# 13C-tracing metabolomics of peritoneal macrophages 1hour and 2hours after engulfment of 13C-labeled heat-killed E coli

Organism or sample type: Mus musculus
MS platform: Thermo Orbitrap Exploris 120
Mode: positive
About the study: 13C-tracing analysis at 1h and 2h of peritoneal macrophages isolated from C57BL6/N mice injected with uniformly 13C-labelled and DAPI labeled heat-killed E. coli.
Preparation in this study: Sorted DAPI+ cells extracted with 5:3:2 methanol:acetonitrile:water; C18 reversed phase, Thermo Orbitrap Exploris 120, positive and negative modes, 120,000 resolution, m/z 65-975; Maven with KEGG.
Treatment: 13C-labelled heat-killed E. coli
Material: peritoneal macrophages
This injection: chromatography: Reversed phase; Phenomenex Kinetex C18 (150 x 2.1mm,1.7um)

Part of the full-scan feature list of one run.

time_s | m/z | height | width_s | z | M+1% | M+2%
237 | 481.726 | 4.9e4 | 2 | - | - | -
237 | 176.972 | 9.4e5 | 7 | 1 | 6 | -
237 | 621.319 | 1.2e5 | 2 | - | - | -
237 | 247.468 | 1.1e5 | 2 | - | - | -
237 | 163.984 | 1.0e5 | 3 | - | - | -
237 | 202.011 | 6.6e4 | 6 | - | - | -
238 | 261.465 | 8.4e4 | 4 | - | - | -
238 | 394.788 | 8.1e4 | 4 | - | - | -
238 | 160.970 | 7.9e4 | 12 | - | - | -
238 | 143.959 | 2.3e5 | 2 | - | - | -
238 | 201.991 | 9.2e4 | 14 | - | - | -
238 | 185.997 | 7.7e4 | 4 | - | - | -
238 | 111.541 | 7.3e4 | 6 | - | - | -
238 | 120.037 | 7.1e4 | 4 | - | - | -
238 | 125.536 | 6.5e4 | 11 | - | - | -
238 | 181.014 | 5.3e4 | 3 | - | - | -
238 | 111.549 | 5.8e4 | 4 | - | - | -
238 | 74.060 | 9.6e4 | 3 | - | - | -
238 | 186.993 | 7.5e4 | 9 | - | - | -
238 | 153.011 | 7.0e4 | 8 | - | - | -
238 | 185.983 | 6.0e4 | 2 | - | - | -
238 | 183.021 | 5.6e4 | 7 | - | - | -
239 | 147.971 | 5.6e5 | 12 | - | - | -
239 | 197.992 | 1.7e5 | 10 | - | - | -
239 | 154.986 | 1.3e5 | 7 | - | - | -
239 | 131.035 | 1.9e5 | 2 | - | - | -
239 | 101.012 | 1.4e5 | 3 | - | - | -
239 | 114.972 | 1.2e5 | 18 | - | - | -
239 | 117.935 | 1.2e5 | 7 | - | - | -
239 | 217.003 | 1.1e5 | 2 | - | - | -
239 | 119.028 | 9.7e4 | 2 | - | - | -
239 | 100.932 | 9.6e4 | 2 | - | - | -
239 | 123.049 | 9.0e4 | 5 | - | - | -
239 | 316.891 | 7.1e4 | 9 | - | - | -
239 | 145.930 | 5.7e4 | 3 | - | - | -
239 | 76.039 | 7.4e4 | 3 | - | - | -
239 | 114.558 | 5.3e4 | 5 | - | - | -
240 | 98.016 | 2.7e5 | 2 | - | - | -
240 | 184.961 | 2.0e5 | 11 | - | - | -
240 | 170.469 | 1.4e5 | 7 | - | - | -
240 | 132.975 | 1.1e5 | 9 | - | - | -
240 | 146.973 | 9.3e4 | 6 | - | - | -
240 | 154.475 | 8.5e4 | 3 | - | - | -
240 | 156.011 | 8.4e4 | 15 | - | - | -
240 | 175.977 | 7.9e4 | 6 | - | - | -
240 | 221.994 | 6.7e4 | 7 | - | - | -
240 | 199.169 | 5.8e4 | 2 | - | - | -
240 | 135.970 | 5.8e4 | 13 | - | - | -
240 | 156.991 | 9.0e5 | 11 | - | - | -
240 | 219.019 | 1.8e5 | 11 | - | - | -
240 | 182.990 | 1.4e5 | 4 | - | - | -
240 | 72.937 | 1.4e5 | 4 | - | - | -
240 | 154.979 | 8.2e4 | 5 | - | - | -
240 | 133.927 | 8.2e4 | 2 | - | - | -
240 | 157.976 | 5.6e4 | 5 | - | - | -
240 | 288.889 | 5.4e4 | 2 | - | - | -
240 | 171.034 | 5.3e4 | 2 | - | - | -
240 | 153.998 | 4.7e4 | 2 | - | - | -
240 | 242.035 | 2.7e5 | 10 | - | - | -
240 | 119.086 | 2.1e5 | 36 | - | - | -
240 | 163.991 | 1.8e5 | 3 | - | - | -
240 | 181.995 | 1.4e5 | 2 | - | - | -
240 | 275.889 | 1.3e5 | 6 | - | - | -
240 | 163.491 | 1.0e5 | 2 | - | - | -
240 | 296.860 | 9.7e4 | 7 | - | - | -
240 | 184.989 | 8.5e4 | 8 | - | - | -
240 | 402.821 | 6.2e4 | 2 | - | - | -
240 | 99.011 | 7.2e5 | 20 | - | - | -
240 | 148.977 | 5.3e5 | 26 | - | - | -
240 | 111.985 | 3.1e5 | 10 | - | - | -
240 | 154.987 | 1.1e5 | 2 | - | - | -
240 | 710.078 | 1.1e5 | 4 | - | - | -
240 | 329.918 | 1.0e5 | 8 | - | - | -
240 | 302.896 | 1.0e5 | 10 | - | - | -
240 | 193.989 | 5.6e4 | 2 | - | - | -
240 | 115.979 | 4.3e4 | 5 | - | - | -
241 | 227.983 | 4.5e5 | 18 | - | - | -
241 | 299.913 | 3.9e5 | 14 | - | - | -
241 | 112.528 | 3.4e5 | 13 | - | - | -
241 | 81.045 | 1.7e5 | 4 | - | - | -
241 | 320.884 | 1.3e5 | 14 | - | - | -
241 | 202.012 | 9.9e4 | 4 | - | - | -
241 | 131.023 | 6.5e4 | 4 | - | - | -
241 | 78.499 | 4.6e4 | 4 | - | - | -
241 | 204.967 | 4.0e5 | 24 | - | - | -
241 | 131.035 | 1.5e5 | 2 | - | - | -
241 | 326.920 | 1.5e5 | 7 | - | - | -
241 | 167.982 | 1.2e5 | 9 | - | - | -
241 | 709.935 | 8.9e4 | 2 | - | - | -
241 | 355.876 | 8.7e4 | 11 | - | - | -
241 | 394.788 | 7.0e4 | 3 | - | - | -
241 | 481.982 | 6.4e4 | 1 | - | - | -
241 | 332.887 | 5.6e4 | 8 | - | - | -
241 | 115.968 | 4.8e4 | 2 | - | - | -
241 | 146.961 | 1.9e5 | 14 | - | - | -
241 | 182.991 | 1.4e5 | 2 | - | - | -
241 | 161.494 | 7.8e4 | 4 | - | - | -
241 | 78.500 | 7.4e4 | 1 | - | - | -
241 | 138.980 | 6.9e4 | 5 | - | - | -
241 | 155.978 | 5.8e4 | 4 | - | - | -
241 | 88.112 | 5.6e4 | 4 | - | - | -
241 | 100.112 | 5.3e4 | 5 | - | - | -
241 | 145.468 | 5.1e4 | 3 | - | - | -
241 | 110.023 | 5.9e5 | 2 | - | - | -
241 | 217.998 | 2.5e5 | 16 | - | - | -
241 | 154.994 | 1.4e5 | 8 | - | - | -
241 | 120.037 | 9.8e4 | 3 | - | - | -
241 | 199.013 | 8.4e4 | 8 | - | - | -
241 | 197.001 | 7.2e4 | 18 | - | - | -
241 | 297.917 | 7.1e4 | 8 | - | - | -
241 | 112.020 | 6.6e4 | 6 | - | - | -
241 | 264.873 | 5.8e4 | 10 | - | - | -
241 | 318.908 | 5.2e4 | 14 | - | - | -
242 | 128.951 | 8.7e5 | 18 | - | - | -
242 | 305.899 | 4.9e5 | 13 | - | - | -
242 | 294.863 | 2.7e5 | 19 | - | - | -
242 | 303.884 | 2.4e5 | 6 | - | - | -
242 | 154.486 | 7.7e4 | 8 | - | - | -
242 | 113.518 | 6.9e4 | 2 | - | - | -
242 | 105.520 | 2.1e5 | 8 | - | - | -
242 | 149.956 | 1.7e5 | 7 | - | - | -
242 | 175.492 | 1.2e5 | 2 | - | - | -
242 | 300.921 | 1.0e5 | 13 | - | - | -
242 | 202.016 | 1.0e5 | 5 | - | - | -
242 | 127.967 | 9.9e4 | 9 | - | - | -
242 | 190.004 | 9.9e4 | 5 | - | - | -
242 | 89.003 | 9.6e4 | 6 | - | - | -
242 | 133.033 | 5.6e4 | 2 | - | - | -
242 | 248.902 | 5.4e4 | 7 | - | - | -
242 | 304.892 | 7.4e5 | 14 | - | - | -
242 | 276.897 | 5.2e5 | 13 | - | - | -
242 | 111.023 | 2.8e5 | 5 | - | - | -
242 | 119.029 | 2.5e5 | 5 | - | - | -
242 | 89.011 | 2.5e5 | 2 | - | - | -
242 | 285.894 | 2.4e5 | 18 | - | - | -
242 | 78.999 | 1.1e5 | 9 | - | - | -
242 | 114.961 | 8.4e4 | 5 | - | - | -
242 | 481.725 | 8.1e4 | 5 | - | - | -
242 | 173.959 | 7.7e4 | 2 | - | - | -
242 | 278.897 | 7.7e4 | 6 | - | - | -
242 | 241.216 | 7.3e4 | 4 | - | - | -
242 | 113.518 | 5.3e4 | 2 | - | - | -
243 | 200.996 | 5.7e5 | 26 | - | - | -
243 | 156.976 | 3.2e5 | 6 | - | - | -
243 | 107.518 | 2.1e5 | 21 | - | - | -
243 | 177.980 | 1.3e5 | 4 | - | - | -
243 | 91.009 | 1.1e5 | 3 | - | - | -
243 | 149.940 | 1.1e5 | 24 | - | - | -
243 | 154.475 | 5.4e4 | 2 | - | - | -
243 | 171.138 | 5.1e4 | 2 | - | - | -
243 | 94.546 | 1.0e5 | 8 | - | - | -
243 | 117.026 | 8.1e4 | 3 | - | - | -
243 | 89.003 | 7.4e4 | 9 | - | - | -
243 | 373.887 | 7.1e4 | 6 | - | - | -
243 | 126.956 | 9.6e4 | 7 | - | - | -
243 | 174.957 | 7.9e4 | 12 | - | - | -
243 | 173.960 | 7.8e4 | 5 | - | - | -
243 | 102.509 | 7.3e4 | 3 | - | - | -
243 | 269.211 | 6.6e4 | 9 | - | - | -
243 | 153.998 | 4.7e4 | 3 | - | - | -
243 | 156.966 | 4.9e5 | 18 | - | - | -
243 | 404.816 | 2.1e5 | 9 | - | - | -
243 | 363.790 | 1.1e5 | 6 | - | - | -
243 | 386.874 | 8.4e4 | 5 | - | - | -
243 | 69.495 | 7.9e4 | 2 | - | - | -
243 | 150.996 | 6.2e4 | 6 | - | - | -
243 | 182.994 | 5.0e4 | 3 | - | - | -
243 | 199.180 | 4.0e4 | 2 | - | - | -
244 | 130.967 | 7.7e5 | 22 | - | - | -
244 | 162.998 | 1.3e5 | 16 | - | - | -
244 | 190.993 | 9.2e4 | 10 | - | - | -
244 | 86.006 | 7.8e4 | 7 | - | - | -
244 | 235.000 | 6.2e4 | 7 | - | - | -
244 | 255.939 | 5.7e4 | 4 | - | - | -
244 | 213.185 | 5.5e4 | 2 | - | - | -
244 | 199.985 | 4.7e4 | 4 | - | - | -
244 | 288.889 | 4.7e4 | 4 | - | - | -
244 | 174.128 | 4.5e4 | 4 | - | - | -
244 | 828.089 | 4.0e4 | 3 | - | - | -
244 | 91.027 | 1.0e5 | 2 | - | - | -
244 | 118.538 | 7.7e4 | 3 | - | - | -
244 | 113.030 | 5.7e4 | 2 | - | - | -
244 | 145.930 | 4.7e4 | 2 | - | - | -
244 | 120.536 | 4.4e4 | 3 | - | - | -
244 | 449.814 | 8.6e4 | 8 | - | - | -
244 | 213.946 | 7.5e4 | 2 | - | - | -
244 | 101.096 | 6.4e4 | 4 | - | - | -
244 | 318.792 | 5.9e4 | 5 | - | - | -
244 | 170.985 | 5.7e4 | 5 | - | - | -
244 | 280.915 | 4.7e4 | 2 | - | - | -
244 | 155.003 | 1.7e5 | 11 | - | - | -
244 | 234.957 | 1.4e5 | 16 | - | - | -
244 | 112.024 | 7.8e4 | 2 | - | - | -
244 | 170.980 | 7.4e4 | 2 | - | - | -
244 | 408.788 | 7.0e4 | 12 | - | - | -
244 | 177.975 | 5.6e4 | 3 | - | - | -
244 | 112.020 | 5.0e4 | 2 | - | - | -
245 | 258.886 | 1.3e5 | 17 | - | - | -
245 | 120.026 | 1.3e5 | 2 | - | - | -
245 | 163.491 | 5.5e4 | 2 | - | - | -
245 | 267.268 | 4.8e4 | 5 | - | - | -
245 | 139.982 | 3.9e4 | 3 | - | - | -
245 | 111.023 | 1.9e5 | 2 | - | - | -
245 | 141.995 | 5.7e4 | 7 | - | - | -
245 | 185.154 | 4.5e4 | 2 | - | - | -
245 | 174.021 | 1.0e5 | 13 | - | - | -
245 | 246.863 | 9.3e4 | 3 | - | - | -
245 | 117.025 | 9.2e4 | 6 | - | - | -
245 | 174.977 | 9.2e4 | 18 | - | - | -
245 | 157.994 | 6.6e4 | 8 | - | - | -
245 | 214.004 | 6.0e4 | 13 | - | - | -
245 | 158.154 | 4.2e4 | 7 | - | - | -
245 | 69.495 | 8.8e4 | 4 | - | - | -
245 | 158.965 | 8.6e4 | 2 | - | - | -
245 | 160.966 | 6.6e4 | 3 | - | - | -
245 | 235.960 | 5.3e4 | 4 | - | - | -
245 | 102.035 | 4.2e4 | 3 | - | - | -
246 | 183.988 | 6.7e5 | 8 | - | - | -
246 | 98.016 | 2.0e5 | 6 | - | - | -
246 | 94.547 | 8.5e4 | 4 | - | - | -
246 | 193.989 | 6.5e4 | 5 | - | - | -
246 | 102.553 | 5.5e4 | 2 | - | - | -
246 | 402.821 | 4.2e4 | 2 | - | - | -
246 | 274.901 | 9.0e4 | 10 | - | - | -
246 | 80.050 | 5.9e4 | 2 | - | - | -
246 | 117.026 | 4.9e4 | 3 | - | - | -
246 | 100.014 | 2.2e5 | 8 | - | - | -
246 | 173.001 | 1.0e5 | 6 | - | - | -
246 | 131.035 | 6.2e4 | 1 | - | - | -
246 | 201.972 | 5.6e4 | 5 | - | - | -
247 | 101.012 | 1.1e5 | 6 | - | - | -
247 | 193.930 | 1.0e5 | 23 | - | - | -
247 | 95.044 | 1.0e5 | 8 | - | - | -
247 | 103.051 | 6.4e4 | 6 | - | - | -
247 | 394.788 | 6.1e4 | 6 | - | - | -
247 | 170.985 | 6.0e4 | 5 | - | - | -
247 | 130.979 | 5.4e4 | 3 | - | - | -
247 | 173.957 | 4.4e4 | 3 | - | - | -
247 | 100.112 | 4.1e4 | 6 | - | - | -
247 | 91.009 | 1.0e5 | 3 | - | - | -
247 | 182.991 | 9.7e4 | 6 | - | - | -
247 | 190.967 | 9.0e4 | 4 | - | - | -
247 | 252.973 | 7.8e4 | 3 | - | - | -
247 | 113.967 | 1.1e5 | 2 | - | - | -
247 | 78.500 | 8.9e4 | 2 | - | - | -
247 | 137.964 | 5.0e4 | 4 | - | - | -
247 | 153.127 | 5.0e4 | 8 | - | - | -
247 | 193.504 | 4.0e4 | 6 | - | - | -
247 | 115.964 | 7.1e5 | 2 | - | - | -
247 | 154.986 | 8.1e4 | 4 | - | - | -
247 | 182.980 | 6.8e4 | 5 | - | - | -
247 | 177.975 | 5.4e4 | 5 | - | - | -
247 | 97.992 | 5.1e4 | 16 | - | - | -
247 | 283.911 | 5.0e4 | 2 | - | - | -
248 | 182.981 | 8.2e4 | 3 | - | - | -
248 | 120.037 | 7.0e4 | 6 | - | - | -
248 | 194.982 | 5.3e4 | 12 | - | - | -
248 | 113.518 | 4.8e4 | 4 | - | - | -
248 | 175.977 | 4.8e4 | 8 | - | - | -
248 | 153.998 | 4.3e4 | 3 | - | - | -
248 | 137.038 | 4.0e4 | 1 | - | - | -
248 | 205.017 | 4.0e4 | 3 | - | - | -
248 | 113.966 | 2.3e5 | 1 | - | - | -
248 | 133.975 | 1.1e5 | 5 | - | - | -
248 | 88.076 | 7.2e4 | 12 | - | - | -
248 | 213.946 | 7.0e4 | 3 | - | - | -
248 | 102.509 | 5.4e4 | 6 | - | - | -
248 | 202.012 | 5.2e4 | 8 | - | - | -
248 | 175.480 | 4.7e4 | 10 | - | - | -
248 | 118.538 | 4.3e4 | 6 | - | - | -
248 | 125.096 | 4.0e4 | 1 | - | - | -
248 | 89.011 | 1.4e5 | 4 | - | - | -
248 | 119.516 | 5.5e4 | 2 | - | - | -
248 | 138.495 | 4.7e4 | 6 | - | - | -
248 | 170.488 | 4.7e4 | 4 | - | - | -
248 | 181.996 | 1.6e5 | 17 | - | - | -
248 | 96.961 | 1.3e5 | 4 | - | - | -
248 | 303.904 | 6.8e4 | 6 | - | - | -
249 | 247.468 | 7.0e4 | 2 | - | - | -
249 | 255.939 | 4.6e4 | 4 | - | - | -
249 | 86.006 | 4.6e4 | 7 | - | - | -
249 | 105.520 | 1.4e5 | 4 | - | - | -
249 | 154.994 | 8.7e4 | 3 | - | - | -
249 | 172.991 | 6.8e4 | 6 | - | - | -
249 | 78.500 | 6.0e4 | 2 | - | - | -
249 | 131.035 | 5.7e4 | 4 | - | - | -
249 | 288.919 | 4.5e4 | 4 | - | - | -
249 | 261.465 | 4.5e4 | 6 | - | - | -
249 | 143.959 | 1.4e5 | 2 | - | - | -
249 | 174.957 | 8.0e4 | 2 | - | - | -
249 | 154.979 | 5.5e4 | 3 | - | - | -
249 | 235.000 | 4.8e4 | 7 | - | - | -
249 | 115.527 | 4.4e4 | 3 | - | - | -
250 | 182.496 | 5.3e4 | 4 | - | - | -
250 | 138.980 | 5.2e4 | 7 | - | - | -
250 | 290.913 | 4.2e4 | 9 | - | - | -
250 | 155.107 | 4.0e4 | 2 | - | - | -
250 | 184.986 | 9.1e5 | 2 | - | - | -
250 | 278.897 | 5.0e4 | 6 | - | - | -
250 | 99.015 | 5.0e4 | 3 | - | - | -
250 | 365.193 | 4.5e4 | 2 | - | - | -
250 | 179.493 | 4.2e4 | 2 | - | - | -
250 | 102.553 | 4.0e4 | 2 | - | - | -
250 | 171.034 | 4.0e4 | 3 | - | - | -
250 | 153.091 | 3.9e4 | 3 | - | - | -
250 | 112.021 | 5.3e4 | 7 | - | - | -
250 | 112.024 | 5.1e4 | 2 | - | - | -
250 | 238.928 | 4.5e4 | 5 | - | - | -
250 | 102.533 | 4.1e4 | 2 | - | - | -
251 | 83.086 | 4.0e4 | 4 | - | - | -
251 | 211.941 | 5.1e4 | 13 | - | - | -
251 | 87.506 | 3.9e4 | 2 | - | - | -
251 | 89.011 | 8.6e4 | 5 | - | - | -
251 | 78.501 | 5.5e4 | 4 | - | - | -
251 | 74.033 | 4.0e4 | 6 | - | - | -
252 | 69.994 | 5.0e4 | 6 | - | - | -
252 | 119.517 | 5.0e4 | 2 | - | - | -
252 | 120.026 | 4.8e4 | 3 | - | - | -
252 | 90.507 | 8.6e5 | 3 | - | - | -
252 | 98.016 | 1.3e5 | 3 | - | - | -
252 | 176.972 | 9.3e5 | 5 | 1 | 4 | -
253 | 115.964 | 5.5e5 | 2 | - | - | -
253 | 72.937 | 5.2e4 | 5 | - | - | -
253 | 182.991 | 4.7e4 | 3 | - | - | -
253 | 110.023 | 2.0e5 | 2 | - | - | -
253 | 78.999 | 7.7e4 | 10 | - | - | -
253 | 154.994 | 4.9e4 | 8 | - | - | -
253 | 84.081 | 6.1e5 | 10 | - | - | -
253 | 92.522 | 8.6e4 | 2 | - | - | -
253 | 193.999 | 4.3e4 | 5 | - | - | -
253 | 163.965 | 4.0e4 | 8 | - | - | -
253 | 90.507 | 7.8e5 | 3 | - | - | -
253 | 115.964 | 5.0e5 | 8 | - | - | -
254 | 224.992 | 5.7e4 | 9 | - | - | -
254 | 158.966 | 4.4e4 | 6 | - | - | -
254 | 184.986 | 6.8e5 | 3 | - | - | -
254 | 120.536 | 4.0e4 | 7 | - | - | -
255 | 94.547 | 5.6e4 | 7 | - | - | -
255 | 120.037 | 4.3e4 | 2 | - | - | -
255 | 77.999 | 9.0e5 | 2 | - | - | -
255 | 143.959 | 8.1e4 | 2 | - | - | -
255 | 84.081 | 7.7e5 | 7 | - | - | -
255 | 70.013 | 9.6e4 | 3 | - | - | -
256 | 200.991 | 4.8e4 | 6 | - | - | -
256 | 171.993 | 8.5e5 | 1 | - | - | -
256 | 77.999 | 8.0e5 | 7 | - | - | -
256 | 162.998 | 1.1e5 | 14 | - | - | -
256 | 156.991 | 3.3e5 | 5 | - | - | -
257 | 176.972 | 8.2e5 | 2 | - | - | -
257 | 90.507 | 7.5e5 | 4 | - | - | -
257 | 172.996 | 4.1e4 | 8 | - | - | -
257 | 68.993 | 6.4e5 | 5 | - | - | -
257 | 101.012 | 6.4e4 | 2 | - | - | -
258 | 181.996 | 1.1e5 | 4 | - | - | -
258 | 88.509 | 8.9e5 | 4 | - | - | -
258 | 109.023 | 8.4e5 | 2 | - | - | -
258 | 70.013 | 1.9e5 | 10 | - | - | -
260 | 73.532 | 1.7e5 | 15 | - | - | -
261 | 109.023 | 6.3e5 | 4 | - | - | -
261 | 101.012 | 5.3e4 | 2 | - | - | -
261 | 176.972 | 7.1e5 | 5 | - | - | -
261 | 88.509 | 6.8e5 | 2 | - | - | -
261 | 68.993 | 4.4e5 | 1 | - | - | -
261 | 110.018 | 1.0e5 | 3 | - | - | -
262 | 115.964 | 2.9e5 | 6 | - | - | -
262 | 181.996 | 7.9e4 | 3 | - | - | -
263 | 82.537 | 6.9e5 | 13 | - | - | -
263 | 112.520 | 1.0e5 | 5 | - | - | -
263 | 68.993 | 4.0e5 | 8 | - | - | -
263 | 110.023 | 6.0e4 | 3 | - | - | -
263 | 101.012 | 5.4e4 | 2 | - | - | -
264 | 141.114 | 2.6e5 | 24 | - | - | -
264 | 77.999 | 5.7e5 | 14 | - | - | -
264 | 148.977 | 3.0e5 | 5 | - | - | -
264 | 202.078 | 8.0e5 | 4 | - | - | -
264 | 181.996 | 8.0e4 | 2 | - | - | -
265 | 91.505 | 2.0e5 | 3 | - | - | -
265 | 70.013 | 1.9e5 | 2 | - | - | -
265 | 176.972 | 6.7e5 | 3 | - | - | -
265 | 101.012 | 6.1e4 | 3 | - | - | -
265 | 158.964 | 5.3e4 | 3 | - | - | -
266 | 109.023 | 3.6e5 | 3 | - | - | -
266 | 82.022 | 5.0e4 | 2 | - | - | -
266 | 91.505 | 1.8e5 | 4 | - | - | -
267 | 184.986 | 3.6e5 | 6 | - | - | -
267 | 156.991 | 1.6e5 | 15 | - | - | -
267 | 115.964 | 2.0e5 | 2 | - | - | -
267 | 181.996 | 6.9e4 | 2 | - | - | -
267 | 119.029 | 4.8e4 | 5 | - | - | -
267 | 112.520 | 7.3e4 | 3 | - | - | -
268 | 186.956 | 8.9e5 | 2 | - | - | -
268 | 82.537 | 6.4e5 | 3 | - | - | -
268 | 100.510 | 8.5e5 | 1 | - | - | -
268 | 97.515 | 8.1e5 | 1 | - | - | -
268 | 109.023 | 3.1e5 | 1 | - | - | -
269 | 115.964 | 2.0e5 | 2 | - | - | -
269 | 181.996 | 7.1e4 | 4 | 2 | 35 | -
269 | 112.018 | 7.9e5 | 2 | - | - | -
269 | 141.114 | 2.8e5 | 6 | - | - | -
270 | 176.972 | 6.1e5 | 4 | - | - | -
